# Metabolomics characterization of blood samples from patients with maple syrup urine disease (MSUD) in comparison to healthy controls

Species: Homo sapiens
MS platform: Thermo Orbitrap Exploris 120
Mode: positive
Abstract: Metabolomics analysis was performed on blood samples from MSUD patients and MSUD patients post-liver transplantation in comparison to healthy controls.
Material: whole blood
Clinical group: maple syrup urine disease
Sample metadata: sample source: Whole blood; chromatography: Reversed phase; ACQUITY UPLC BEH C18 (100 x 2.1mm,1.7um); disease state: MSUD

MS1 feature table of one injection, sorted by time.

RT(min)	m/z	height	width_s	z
0.48	814.4562	2.7e5	1	-
0.48	792.4489	2.4e5	1	-
0.48	199.0844	2.4e5	1	-
0.48	704.4926	2.2e5	2	-
0.48	233.9867	2.1e5	1	-
0.48	512.6653	1.9e5	1	-
0.48	180.8831	1.9e5	2	-
0.48	738.5276	1.7e5	1	-
0.48	412.7096	1.7e6	2	-
0.48	344.7222	1.6e6	2	-
0.48	496.6712	1.5e6	2	-
0.48	213.2074	1.5e6	1	-
0.48	354.7510	1.5e6	2	-
0.48	330.7455	1.2e6	2	-
0.48	490.6369	1.1e6	2	-
0.48	480.6971	1.1e6	2	-
0.48	328.7483	1.1e6	2	-
0.48	428.6836	1.0e6	2	-
0.48	416.7044	1.0e6	2	-
0.48	430.6810	1.0e6	2	-
0.48	512.6451	9.9e5	2	-
0.48	504.6136	9.8e5	2	-
0.48	340.7743	9.6e5	2	-
0.48	348.7169	9.5e5	2	-
0.48	250.8679	9.0e5	2	-
0.48	404.6780	8.5e5	2	-
0.48	472.6656	8.1e5	2	-
0.48	396.7357	8.1e5	2	-
0.48	98.9190	7.8e5	4	-
0.48	216.0146	7.8e5	2	-
0.48	484.6918	7.7e5	2	-
0.48	574.5984	7.2e5	2	-
0.48	432.6784	6.6e5	2	-
0.48	506.6109	6.6e5	2	-
0.48	556.6272	6.5e5	2	-
0.48	402.6807	6.5e5	2	-
0.48	656.5625	6.1e5	2	-
0.48	580.6326	6.0e5	2	-
0.48	502.6163	5.9e5	2	-
0.48	584.6274	5.8e5	2	-
0.48	562.5722	5.8e5	2	-
0.48	474.6628	5.4e5	2	-
0.48	564.6587	5.4e5	2	-
0.48	295.1030	4.9e5	1	-
0.48	732.4928	4.9e5	2	-
0.48	205.1547	4.9e5	2	-
0.48	646.5338	4.8e5	2	-
0.48	724.5501	4.8e5	1	-
0.48	259.9851	4.7e5	2	-
0.48	658.5604	4.7e5	2	-
0.48	492.6344	4.4e5	2	-
0.48	716.5183	4.4e5	1	-
0.48	322.8031	4.3e5	2	-
0.48	240.8389	4.2e5	2	-
0.48	742.5216	4.2e5	1	-
0.48	730.4954	4.2e5	2	-
0.48	590.5723	4.1e5	2	-
0.48	558.6244	4.1e5	2	-
0.48	358.7461	4.1e5	2	-
0.48	464.7232	3.9e5	2	-
0.48	554.6298	3.9e5	2	-
0.48	410.7593	3.9e5	2	-
0.48	314.7714	3.9e5	2	-
0.48	570.6038	3.7e5	2	-
0.48	288.7819	3.6e5	4	-
0.48	630.5598	3.5e5	2	-
0.48	546.5983	3.5e5	2	-
0.48	788.4541	3.5e5	1	-
0.48	168.0422	3.4e5	1	-
0.48	178.0587	3.4e5	2	-
0.48	342.7721	3.3e5	2	-
0.48	800.4805	3.3e5	2	-
0.48	586.5776	3.2e5	1	-
0.48	244.0112	3.2e5	1	-
0.48	578.5460	3.2e5	2	-
0.48	390.7906	3.1e5	2	-
0.48	508.6084	3.1e5	2	-
0.48	550.6820	3.1e5	2	-
0.48	720.4664	3.0e5	2	-
0.48	672.5376	3.0e5	2	-
0.48	566.5669	3.0e5	1	-
0.48	576.5958	2.9e5	2	-
0.48	682.5669	2.9e5	1	-
0.48	360.7169	2.8e5	3	-
0.48	390.7013	2.8e5	2	-
0.48	806.4248	2.7e5	1	-
0.48	674.5348	2.7e5	1	-
0.48	276.7822	2.7e5	2	-
0.48	386.7068	2.7e5	2	-
0.48	243.1107	2.7e5	1	-
0.48	540.6531	2.6e5	2	-
0.48	790.4512	2.6e5	1	-
0.48	518.6375	2.5e5	2	-
0.48	626.6115	2.5e5	1	-
0.48	380.7621	2.3e5	2	-
0.48	710.5728	2.3e5	2	-
0.48	774.4760	2.3e5	1	-
0.48	356.7693	2.3e5	2	-
0.48	268.8990	2.2e5	4	-
0.48	722.5530	2.2e5	1	-
